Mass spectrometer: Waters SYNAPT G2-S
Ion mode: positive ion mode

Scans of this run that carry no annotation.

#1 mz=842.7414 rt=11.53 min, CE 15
452.8665: 701
460.9592: 511
488.3137: 450
557.6939: 549
689.2331: 778
768.1055: 480
794.1033: 824
812.2553: 488
816.6691: 999
821.9822: 496

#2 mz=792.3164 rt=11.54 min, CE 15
368.3610: 951
465.0066: 749
473.9707: 758
536.0162: 663
544.3251: 852
557.1470: 893
582.3478: 874
588.3628: 749
741.9388: 999
782.0167: 692

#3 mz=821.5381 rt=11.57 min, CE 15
431.6573: 568
432.1967: 758
493.9872: 424
520.0603: 398
520.6536: 620
563.1086: 392
622.6926: 392
698.4384: 477
811.8782: 999
819.9177: 921

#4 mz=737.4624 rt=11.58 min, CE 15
227.2005: 999
444.0065: 423
522.5676: 444
588.6099: 283
599.9851: 345
619.3558: 369
665.9109: 348
725.8749: 341
728.4714: 348
737.4551: 449

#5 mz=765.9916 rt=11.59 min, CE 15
159.1380: 831
184.0744: 689
455.0157: 999
709.4283: 787
728.1912: 919
751.9702: 601
756.1349: 654
756.7482: 680
756.9440: 698
764.4783: 699

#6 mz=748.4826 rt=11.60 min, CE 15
184.0732: 900
482.2858: 680
517.2859: 503
537.3203: 885
617.1415: 538
717.7556: 602
721.1271: 999
735.0736: 737
738.4533: 531
738.8029: 715

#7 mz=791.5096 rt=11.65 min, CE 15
184.0772: 432
499.9693: 497
519.3176: 545
611.4957: 999
626.5832: 481
649.9385: 497
730.2123: 686
755.7171: 405
777.5089: 421
788.7026: 632

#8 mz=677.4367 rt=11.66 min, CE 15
79.0519: 460
309.2592: 540
383.8860: 540
497.5588: 999
566.3563: 809
584.6119: 520
638.6663: 700
639.1461: 660
660.4241: 730
672.6376: 460

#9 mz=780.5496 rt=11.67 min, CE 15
81.0741: 147
184.0726: 184
456.7644: 112
597.4741: 117
597.4874: 173
598.4983: 119
721.4608: 193
762.1721: 145
767.2877: 145
780.5461: 999

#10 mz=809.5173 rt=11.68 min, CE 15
86.0965: 72
124.9981: 90
184.0741: 999
615.7004: 56
626.5862: 72
627.0539: 60
662.0147: 73
687.9371: 67
732.0705: 66
752.4738: 61

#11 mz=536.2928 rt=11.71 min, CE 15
204.8097: 106
247.2750: 93
250.1496: 167
260.8644: 154
264.2633: 202
351.3822: 103
409.0706: 106
440.2056: 128
512.1032: 103
536.2919: 999

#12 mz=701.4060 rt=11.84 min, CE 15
184.0715: 26
214.0283: 9
439.2000: 41
495.2626: 30
551.3224: 27
607.3847: 21
607.4072: 10
663.4491: 39
688.0367: 12
701.4051: 999

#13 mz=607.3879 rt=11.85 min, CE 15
327.0768: 505
328.0808: 153
383.1389: 421
384.1436: 130
439.2002: 631
440.2045: 145
495.2634: 999
496.2662: 389
551.3265: 432
552.3275: 198

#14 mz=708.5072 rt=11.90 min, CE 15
383.1386: 193
439.2011: 416
495.2633: 999
496.2659: 282
551.3260: 559
552.3294: 189
607.3879: 525
608.3902: 214
663.4505: 642
664.4539: 349

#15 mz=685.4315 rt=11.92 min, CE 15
685.4318: 999

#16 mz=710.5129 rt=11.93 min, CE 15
439.2002: 287
440.2057: 449
495.2628: 485
496.2675: 999
497.2693: 280
552.3290: 588
553.3331: 212
608.3922: 675
664.4528: 882
665.4627: 207

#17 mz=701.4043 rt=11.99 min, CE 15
184.0719: 142
329.2091: 189
440.2755: 219
524.7481: 112
548.8310: 125
617.7179: 138
633.0500: 140
640.6384: 163
668.4218: 140
701.4025: 999

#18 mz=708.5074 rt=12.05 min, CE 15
383.1403: 294
439.1971: 229
495.2642: 999
496.2670: 320
551.3253: 663
552.3285: 305
607.3865: 465
608.3871: 235
663.4509: 516
664.4536: 353

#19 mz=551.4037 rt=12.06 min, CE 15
260.0062: 98
327.0791: 84
412.3833: 111
423.3089: 77
439.2052: 388
441.3506: 84
444.2955: 150
491.3802: 470
492.3962: 96
551.4093: 999

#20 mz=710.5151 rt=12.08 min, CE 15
439.1998: 298
440.2057: 653
495.2688: 392
496.2622: 999
497.2703: 286
552.3256: 730
607.3905: 390
608.3887: 865
664.4468: 292
700.2406: 531

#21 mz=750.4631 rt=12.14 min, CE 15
335.2077: 539
387.2818: 582
483.7790: 739
507.7104: 608
533.9272: 773
617.6196: 643
640.8853: 999
669.4438: 625
685.8028: 756
705.6729: 608

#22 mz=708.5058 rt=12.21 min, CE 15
439.1935: 270
439.2040: 294
495.2623: 999
496.2643: 273
551.3278: 388
607.3847: 410
608.3989: 411
663.4435: 359
663.4560: 294
664.4542: 272

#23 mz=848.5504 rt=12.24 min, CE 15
184.0743: 157
599.5010: 106
777.0789: 173
782.5499: 103
782.5647: 450
789.4786: 650
790.0513: 116
790.4883: 154
791.4920: 104
848.5479: 999

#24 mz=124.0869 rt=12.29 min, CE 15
67.8849: 382
124.0873: 999

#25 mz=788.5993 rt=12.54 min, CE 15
86.0957: 79
124.9991: 103
184.0734: 999
185.0763: 138
788.6080: 182

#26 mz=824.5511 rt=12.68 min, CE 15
184.0756: 101
643.4612: 66
663.4271: 83
765.4612: 91
765.4768: 356
765.4899: 96
766.4697: 115
766.4869: 75
767.4863: 95
824.5504: 999

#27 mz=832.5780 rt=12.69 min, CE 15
86.0974: 67
184.0737: 999
575.6704: 73
649.5047: 226
649.5174: 272
773.5002: 238
774.5032: 129
805.4920: 65
832.5731: 548
832.5882: 281

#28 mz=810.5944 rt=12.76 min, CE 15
86.0967: 111
124.9989: 66
184.0733: 999
185.0781: 78
186.0763: 34
626.5206: 87
750.5059: 70
751.5087: 34
810.5939: 617

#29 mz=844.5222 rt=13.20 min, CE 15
661.4563: 89
662.4615: 47
785.4451: 431
785.4639: 133
786.4353: 82
786.4517: 278
787.4410: 54
787.4575: 76
810.7170: 41
844.5193: 999

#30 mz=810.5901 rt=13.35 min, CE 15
146.9816: 130
184.0731: 999
604.5358: 199
605.5350: 129
626.5162: 373
627.5252: 227
750.4990: 175
750.5182: 115
751.5156: 178
810.5880: 818

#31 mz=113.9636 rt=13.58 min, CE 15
101.9469: 518
102.9553: 999

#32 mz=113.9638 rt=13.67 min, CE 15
50.0645: 500
52.0167: 999
66.9700: 500
68.9144: 766
70.8880: 932
72.9951: 566
80.9080: 766
83.0547: 533
101.1232: 666
104.0573: 966

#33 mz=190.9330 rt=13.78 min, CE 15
53.9768: 999
72.9375: 459
107.9590: 284
111.9681: 323
113.9603: 332
130.9626: 425
132.9046: 454
133.9275: 629
135.0427: 442
138.9449: 612

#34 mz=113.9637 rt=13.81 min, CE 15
82.1034: 999
108.0809: 779
110.0766: 824
112.0104: 824

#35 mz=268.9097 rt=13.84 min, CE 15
136.9302: 483
139.8652: 450
148.9176: 450
160.8604: 351
165.8801: 999
184.8679: 428
185.8848: 340
190.8749: 384
216.1048: 428
233.0549: 439

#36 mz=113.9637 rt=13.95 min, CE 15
72.9364: 841
73.0874: 999
98.0971: 789
103.1093: 999
106.9910: 999

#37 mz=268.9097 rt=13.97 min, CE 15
112.8997: 401
136.8443: 289
155.8587: 973
160.0878: 299
164.8961: 316
185.8736: 256
191.9201: 256
201.8633: 435
210.8839: 999
244.7943: 265

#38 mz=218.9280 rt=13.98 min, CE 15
69.0079: 262
94.9427: 392
120.9550: 452
121.8631: 285
132.9668: 321
140.9610: 452
151.9218: 999
154.9469: 345
209.8736: 351
209.8789: 268

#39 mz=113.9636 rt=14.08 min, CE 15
62.0692: 999
74.9724: 718
76.9473: 537
86.9542: 646
108.8535: 524

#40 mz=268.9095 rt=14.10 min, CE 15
138.9694: 390
140.8696: 549
149.9028: 251
155.8638: 265
160.9932: 218
187.9990: 238
192.1011: 218
203.0889: 232
210.8806: 999
213.9107: 271

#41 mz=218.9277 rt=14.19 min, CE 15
60.0025: 310
130.9221: 284
131.9887: 429
132.9076: 262
133.9127: 999
136.9184: 286
143.0702: 370
150.9634: 310
172.9225: 393
202.0820: 310

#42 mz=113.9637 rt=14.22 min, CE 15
55.9665: 288
63.8890: 999
100.1333: 262
105.9074: 459
110.1420: 229

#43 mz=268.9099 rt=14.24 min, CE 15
132.9047: 568
156.8881: 444
171.8560: 537
189.8614: 589
196.8900: 434
205.2531: 444
210.8826: 999
216.8867: 671
217.8026: 454
220.8735: 434

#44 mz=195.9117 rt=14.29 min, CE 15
54.9052: 999
60.0172: 465
76.9325: 395
96.9620: 651
111.8919: 395
117.9328: 694
117.9370: 514
121.0130: 372
138.9668: 395
140.9628: 511

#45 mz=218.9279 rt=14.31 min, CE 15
107.1295: 357
131.9179: 383
132.9034: 493
133.9119: 999
143.0742: 620
147.8911: 230
151.9230: 323
168.9266: 230
203.0805: 204
203.8256: 213

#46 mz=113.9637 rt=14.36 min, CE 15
60.9790: 999
65.0450: 843
72.9384: 963
75.0927: 714

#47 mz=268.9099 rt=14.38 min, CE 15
132.9023: 374
138.8766: 204
140.8721: 204
158.8898: 333
167.8702: 217
209.9440: 320
210.8794: 999
214.8967: 224
244.3079: 265
265.0262: 503

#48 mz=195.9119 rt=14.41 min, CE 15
71.9303: 893
78.8724: 596
87.8730: 526
92.0962: 596
113.9616: 579
120.9496: 456
120.9537: 639
130.9536: 999
138.9642: 508
139.9612: 491

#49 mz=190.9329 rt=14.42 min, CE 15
52.0181: 304
71.9286: 287
72.9372: 144
132.9028: 999
134.8933: 574
135.0478: 388
143.8658: 338
150.9182: 332
151.8643: 211
168.9262: 177

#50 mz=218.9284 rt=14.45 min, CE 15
54.0037: 653
56.9652: 365
73.9438: 480
128.0612: 442
132.9031: 999
141.9336: 442
151.9217: 857
162.9623: 403
165.0701: 461
211.8732: 653

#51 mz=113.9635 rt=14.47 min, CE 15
68.9068: 772
70.0330: 999
86.9540: 999
95.8960: 818

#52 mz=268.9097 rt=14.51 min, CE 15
113.9645: 619
150.9151: 409
166.9335: 317
167.9167: 598
175.8848: 428
201.8118: 476
209.9047: 390
210.8784: 999
228.8927: 752
253.8459: 380

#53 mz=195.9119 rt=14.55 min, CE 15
72.9368: 999
104.8693: 211
108.0544: 384
123.1192: 327
150.9178: 221
154.8987: 183
168.8727: 346
169.9426: 298
174.0452: 230
192.8696: 211

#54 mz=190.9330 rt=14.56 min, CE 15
84.9496: 329
96.9607: 248
103.9536: 204
123.0275: 320
132.9051: 999
134.9015: 350
148.9228: 320
150.9192: 306
182.8355: 277

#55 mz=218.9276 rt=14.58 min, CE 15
96.9637: 213
109.0122: 550
132.9029: 999
135.9713: 357
151.9182: 304
151.9244: 357
168.9254: 285
170.9046: 204
204.0930: 326
206.8225: 191

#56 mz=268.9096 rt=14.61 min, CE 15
132.9033: 488
150.9174: 624
160.0741: 420
190.8797: 443
192.8694: 699
205.8626: 420
210.8841: 655
228.8904: 681
254.9238: 670
264.7634: 999

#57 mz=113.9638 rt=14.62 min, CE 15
72.9383: 999
109.5380: 809

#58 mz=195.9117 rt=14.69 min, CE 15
66.9208: 782
72.9346: 666
89.9382: 566
120.9513: 999
131.1531: 766
138.9635: 849
167.0744: 782
172.1824: 833
177.1092: 633
180.9300: 583

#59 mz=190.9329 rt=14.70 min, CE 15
113.9644: 192
127.9924: 336
130.9133: 307
131.8963: 317
132.9036: 999
132.9202: 307
150.9105: 221
150.9178: 385
152.9102: 451
168.9252: 240

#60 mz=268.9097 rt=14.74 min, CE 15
102.9260: 580
155.8575: 619
169.9579: 999
177.8691: 580
194.8648: 660
206.9019: 580
208.9038: 644
209.8731: 596
210.8791: 660
228.8929: 902
